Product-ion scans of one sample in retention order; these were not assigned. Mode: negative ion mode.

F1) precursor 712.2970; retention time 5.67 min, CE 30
Mz: [685.2766]
abundance: [100]

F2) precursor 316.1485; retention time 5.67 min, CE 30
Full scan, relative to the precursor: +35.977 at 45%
Mz: [96.0095, 130.0873, 138.0871, 153.9950, 170.0856, 183.1102, 193.1216, 201.1222, 281.1146]
abundance: [88, 20, 70, 59, 16, 65, 66, 68, 100]

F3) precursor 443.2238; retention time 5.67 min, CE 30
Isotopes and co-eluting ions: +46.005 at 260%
Mz: [59.0124, 328.1824]
abundance: [100, 79]

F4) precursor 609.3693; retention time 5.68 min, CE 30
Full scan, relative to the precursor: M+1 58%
Mz: [193.0669, 242.1877, 565.3408, 565.3813, 591.2606, 609.3660]
abundance: [2, 2, 100, 3, 5, 23]

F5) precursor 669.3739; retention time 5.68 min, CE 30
Mz: [625.3348, 669.3772]
abundance: [14, 100]

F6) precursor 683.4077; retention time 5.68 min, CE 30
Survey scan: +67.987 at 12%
Mz: [653.3911, 665.4158, 683.4058]
abundance: [18, 4, 100]

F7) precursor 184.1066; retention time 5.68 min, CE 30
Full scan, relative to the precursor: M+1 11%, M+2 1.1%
Mz: [59.0121, 111.1828, 112.6064, 112.7442]
abundance: [29, 100, 20, 40]

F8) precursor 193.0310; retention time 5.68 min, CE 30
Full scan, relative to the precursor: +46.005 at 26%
Mz: [59.0127, 85.0312, 174.9348]
abundance: [46, 84, 100]

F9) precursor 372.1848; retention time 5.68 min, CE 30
Mz: [73.0427, 157.0954, 187.1080, 214.1591, 236.1342, 258.1402, 271.1814]
abundance: [10, 21, 100, 16, 9, 27, 32]

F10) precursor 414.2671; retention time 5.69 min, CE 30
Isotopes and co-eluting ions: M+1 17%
Mz: [130.0844, 144.1127, 370.2780, 414.2678]
abundance: [15, 6, 32, 100]

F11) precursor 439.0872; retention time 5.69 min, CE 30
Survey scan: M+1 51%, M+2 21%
Mz: [65.9970, 200.0520, 395.0910]
abundance: [58, 30, 100]

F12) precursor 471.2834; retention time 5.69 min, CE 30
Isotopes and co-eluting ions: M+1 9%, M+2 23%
Mz: [471.2548, 471.2874]
abundance: [15, 100]

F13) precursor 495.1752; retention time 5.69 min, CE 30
Mz: [284.0941, 307.1479, 465.1727]
abundance: [96, 100, 31]

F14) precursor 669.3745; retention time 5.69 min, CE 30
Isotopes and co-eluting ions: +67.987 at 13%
Mz: [669.3532, 669.3846, 669.4128]
abundance: [100, 14, 46]

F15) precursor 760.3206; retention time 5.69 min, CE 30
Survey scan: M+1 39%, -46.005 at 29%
Mz: [728.2990]
abundance: [100]

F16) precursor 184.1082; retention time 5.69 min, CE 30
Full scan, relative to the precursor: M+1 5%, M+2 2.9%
Mz: [41.9981]
abundance: [100]

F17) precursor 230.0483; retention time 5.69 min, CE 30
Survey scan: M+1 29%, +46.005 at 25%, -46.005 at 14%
Mz: [41.9983, 88.0399]
abundance: [15, 100]

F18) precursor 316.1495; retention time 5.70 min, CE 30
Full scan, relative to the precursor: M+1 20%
Mz: [124.0431, 130.0877, 138.0910, 154.0063, 219.1172, 256.2335, 281.1083]
abundance: [12, 74, 40, 32, 38, 50, 100]

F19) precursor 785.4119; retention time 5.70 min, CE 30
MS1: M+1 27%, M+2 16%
Mz: [741.3923, 785.4136]
abundance: [20, 100]

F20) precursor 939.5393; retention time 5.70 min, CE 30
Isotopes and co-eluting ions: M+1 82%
Mz: [939.4206, 939.5258, 939.5594]
abundance: [44, 100, 81]

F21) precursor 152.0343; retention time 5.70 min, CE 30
Mz: [109.0154, 152.0309]
abundance: [17, 100]

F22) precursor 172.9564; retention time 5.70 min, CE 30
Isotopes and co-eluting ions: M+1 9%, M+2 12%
Mz: [59.0137, 76.9715, 116.9488, 136.9366, 154.9395]
abundance: [4, 8, 25, 100, 7]

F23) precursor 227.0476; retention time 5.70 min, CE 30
Mz: [71.0163, 121.0334]
abundance: [100, 78]

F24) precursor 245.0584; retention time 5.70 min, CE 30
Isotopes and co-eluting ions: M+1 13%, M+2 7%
Mz: [46.9967, 56.9970, 61.9923, 130.0867, 130.0928, 138.9402, 157.0435]
abundance: [60, 50, 86, 100, 50, 77, 55]

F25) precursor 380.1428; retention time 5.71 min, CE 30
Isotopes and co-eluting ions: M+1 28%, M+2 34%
Mz: [128.0339, 147.0469, 164.0738]
abundance: [100, 61, 65]

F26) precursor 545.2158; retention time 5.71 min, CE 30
Mz: [386.1621, 501.2374, 527.2098, 545.2191]
abundance: [12, 14, 11, 100]

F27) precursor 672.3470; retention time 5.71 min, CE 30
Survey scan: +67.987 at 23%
Mz: [628.3809, 654.3655, 672.3421]
abundance: [21, 7, 100]

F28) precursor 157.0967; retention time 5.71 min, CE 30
Mz: [58.8360, 59.0164, 93.0462, 95.0631]
abundance: [4, 100, 5, 4]

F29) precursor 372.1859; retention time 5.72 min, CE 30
Mz: [73.0457, 113.1103, 157.0978, 157.1068, 187.1051, 214.1574, 257.1576, 271.1817, 328.2079, 372.1809]
abundance: [10, 23, 39, 10, 100, 25, 25, 57, 14, 22]

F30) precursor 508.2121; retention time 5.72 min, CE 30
Mz: [113.1125, 157.0948, 184.1048, 464.2531]
abundance: [18, 100, 11, 27]

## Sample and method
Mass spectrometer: ABI Sciex 6600 TripleTOF
Run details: method: HILIC, negative mode; run type: pooled QC; sample source: holobiont; chromatography: HILIC; ACQUITY UPLC BEH Amide (100 x 2.1mm,1.7um); material: Holobiont
Dataset: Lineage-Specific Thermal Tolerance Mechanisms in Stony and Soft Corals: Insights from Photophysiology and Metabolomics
